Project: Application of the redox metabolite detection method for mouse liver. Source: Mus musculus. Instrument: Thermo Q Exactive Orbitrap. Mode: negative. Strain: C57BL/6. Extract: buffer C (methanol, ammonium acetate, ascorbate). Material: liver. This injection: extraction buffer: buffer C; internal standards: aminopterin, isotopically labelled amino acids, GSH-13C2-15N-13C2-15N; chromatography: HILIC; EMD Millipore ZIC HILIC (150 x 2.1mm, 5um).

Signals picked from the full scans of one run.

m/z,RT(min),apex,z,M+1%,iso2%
365.037,10.68,2.8e4,-,-,-
408.047,10.68,2.6e4,-,-,-
414.847,10.68,2.6e4,-,-,-
428.848,10.68,2.5e4,-,-,-
412.870,10.68,2.4e4,-,-,-
475.030,10.68,2.3e4,-,-,-
252.924,10.68,2.1e4,-,-,-
352.852,10.68,2.1e4,-,-,-
456.847,10.70,2.7e4,-,-,-
198.918,10.71,1.2e5,-,-,-
152.927,10.71,9.9e4,-,-,-
118.952,10.71,9.5e4,-,-,-
238.910,10.71,6.9e4,-,-,-
261.038,10.71,6.7e4,-,-,-
476.048,10.71,4.0e4,-,-,-
596.919,10.71,3.8e4,-,-,-
224.916,10.71,3.5e4,-,-,-
254.875,10.71,3.2e4,-,-,-
232.893,10.71,2.8e4,-,-,-
459.327,10.71,2.7e4,-,-,-
232.902,10.71,2.4e4,-,-,-
201.113,10.71,2.2e4,-,-,-
225.186,10.71,2.2e4,-,-,-
348.026,10.73,6.1e4,-,-,-
425.039,10.75,1.8e5,-,-,-
221.060,10.75,1.4e5,-,-,-
467.045,10.75,1.2e5,1,22,-
390.037,10.75,1.0e5,-,-,-
406.032,10.75,6.9e4,-,-,-
393.012,10.75,5.1e4,-,-,-
424.042,10.75,4.3e4,-,-,-
506.969,10.75,4.2e4,-,-,-
116.983,10.75,3.8e4,-,-,-
111.045,10.75,3.5e4,-,-,-
117.056,10.75,2.7e4,-,-,-
377.014,10.75,2.7e4,-,-,-
533.206,10.75,2.3e4,-,-,-
236.174,10.75,2.2e4,-,-,-
196.929,10.75,2.0e4,-,-,-
328.938,10.77,9.1e4,-,-,-
